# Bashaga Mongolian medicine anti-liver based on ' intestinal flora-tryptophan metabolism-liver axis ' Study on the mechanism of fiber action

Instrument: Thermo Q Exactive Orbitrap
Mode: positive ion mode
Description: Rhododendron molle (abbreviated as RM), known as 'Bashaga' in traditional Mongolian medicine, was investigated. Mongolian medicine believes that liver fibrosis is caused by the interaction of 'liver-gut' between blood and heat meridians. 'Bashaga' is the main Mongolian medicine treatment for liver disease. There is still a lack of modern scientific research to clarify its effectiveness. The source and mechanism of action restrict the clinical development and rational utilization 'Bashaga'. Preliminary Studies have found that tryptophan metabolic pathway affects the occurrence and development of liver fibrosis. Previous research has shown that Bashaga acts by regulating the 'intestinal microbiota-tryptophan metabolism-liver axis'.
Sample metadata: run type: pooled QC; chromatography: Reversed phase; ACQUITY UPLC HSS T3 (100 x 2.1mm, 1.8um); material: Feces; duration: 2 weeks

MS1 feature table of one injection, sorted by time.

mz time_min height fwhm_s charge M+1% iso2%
139.112 8.67 6.3e5 13 - - -
205.195 8.67 6.1e5 11 - - -
195.138 8.67 6.0e5 9 - - -
209.190 8.67 5.9e5 9 - - -
199.169 8.67 5.9e5 9 - - -
213.185 8.67 5.8e5 9 - - -
223.170 8.67 4.5e5 9 - - -
205.159 8.67 3.5e5 9 - - -
345.706 8.67 3.5e5 17 - - -
228.233 8.67 3.4e5 11 - - -
473.363 8.67 3.0e5 13 - - -
261.185 8.67 3.0e5 9 - - -
237.185 8.67 3.0e5 15 - - -
173.133 8.67 2.5e5 6 - - -
395.331 8.67 2.5e5 52 - - -
149.096 8.67 2.3e5 37 - - -
200.224 8.67 2.3e5 13 - - -
303.232 8.67 2.2e5 13 - - -
429.373 8.67 1.8e5 26 - - -
251.201 8.67 1.7e5 19 - - -
470.276 8.67 1.6e5 15 - - -
415.357 8.67 1.5e5 28 - - -
441.337 8.71 1.9e6 9 1 25 -
285.243 8.71 1.5e6 13 1 19 -
483.345 8.71 1.2e6 7 - - -
688.484 8.71 6.0e5 9 - - -
490.426 8.71 5.5e5 7 - - -
450.358 8.71 3.5e5 11 - - -
395.367 8.71 3.3e5 13 - - -
355.263 8.71 3.1e5 28 - - -
130.164 8.71 2.2e5 39 - - -
100.014 8.71 1.8e5 19 - - -
806.489 8.71 1.8e5 41 - - -
165.991 8.71 1.6e5 52 - - -
248.150 8.71 1.5e5 26 - - -
271.115 8.71 1.5e5 33 - - -
863.526 8.71 1.5e5 19 - - -
644.458 8.75 1.1e6 7 - - -
403.246 8.75 1.1e6 54 2 53 -
424.332 8.75 1.0e6 33 - - -
493.314 8.75 8.7e5 7 - - -
379.336 8.75 5.7e5 43 - - -
383.368 8.75 4.1e5 19 - - -
453.298 8.75 4.1e5 7 - - -
413.305 8.75 3.7e5 9 - - -
384.371 8.75 2.0e5 13 - - -
185.008 8.75 1.7e5 87 - - -
443.316 8.78 1.3e6 11 1 31 -
377.269 8.78 9.1e5 9 - - -
108.518 8.78 4.1e5 128 - - -
261.222 8.82 2.1e6 9 - - -
399.326 8.82 1.0e6 13 1 28 -
357.300 8.82 7.5e5 9 - - -
243.211 8.82 5.6e5 15 - - -
467.241 8.82 5.1e5 9 - - -
339.290 8.82 4.4e5 15 - - -
327.252 8.82 3.5e5 9 - - -
163.148 8.85 1.9e6 8 - - -
213.185 8.85 1.9e6 8 - - -
149.133 8.85 1.8e6 11 - - -
167.143 8.85 1.6e6 8 - - -
195.175 8.85 1.6e6 13 - - -
209.190 8.85 1.6e6 8 - - -
199.170 8.85 1.5e6 8 - - -
118.066 8.85 1.5e6 11 - - -
396.205 8.85 1.5e6 11 1 19 39
185.154 8.85 1.4e6 13 - - -
227.201 8.85 1.4e6 8 - - -
181.159 8.85 1.4e6 11 - - -
135.117 8.85 1.4e6 11 - - -
171.138 8.85 1.3e6 8 - - -
600.432 8.85 1.2e6 8 - - -
153.128 8.85 1.2e6 11 - - -
139.112 8.85 1.2e6 8 - - -
157.123 8.85 1.1e6 11 - - -
345.237 8.85 1.1e6 6 - - -
517.291 8.85 1.1e6 15 1 25 -
441.261 8.85 1.1e6 15 1 18 -
455.314 8.85 9.6e5 11 1 40 -
427.322 8.85 8.6e5 11 - - -
223.206 8.85 7.9e5 11 - - -
143.107 8.85 7.9e5 15 - - -
241.216 8.85 7.7e5 11 - - -
405.352 8.85 7.7e5 15 1 31 -
437.222 8.85 6.6e5 15 - - -
639.486 8.85 6.1e5 11 - - -
378.209 8.85 6.0e5 8 - - -
125.096 8.85 5.9e5 8 - - -
411.326 8.85 5.9e5 15 - - -
832.526 8.85 5.5e5 17 1 54 -
286.274 8.85 5.5e5 13 - - -
437.245 8.85 5.4e5 15 - - -
395.223 8.85 4.7e5 8 - - -
123.117 8.85 4.1e5 13 - - -
115.076 8.85 3.2e5 13 - - -
137.133 8.85 3.1e5 13 - - -
111.081 8.85 3.0e5 15 - - -
734.577 8.85 2.4e5 15 - - -
447.347 8.85 1.8e5 30 - - -
189.164 8.89 2.1e6 8 - - -
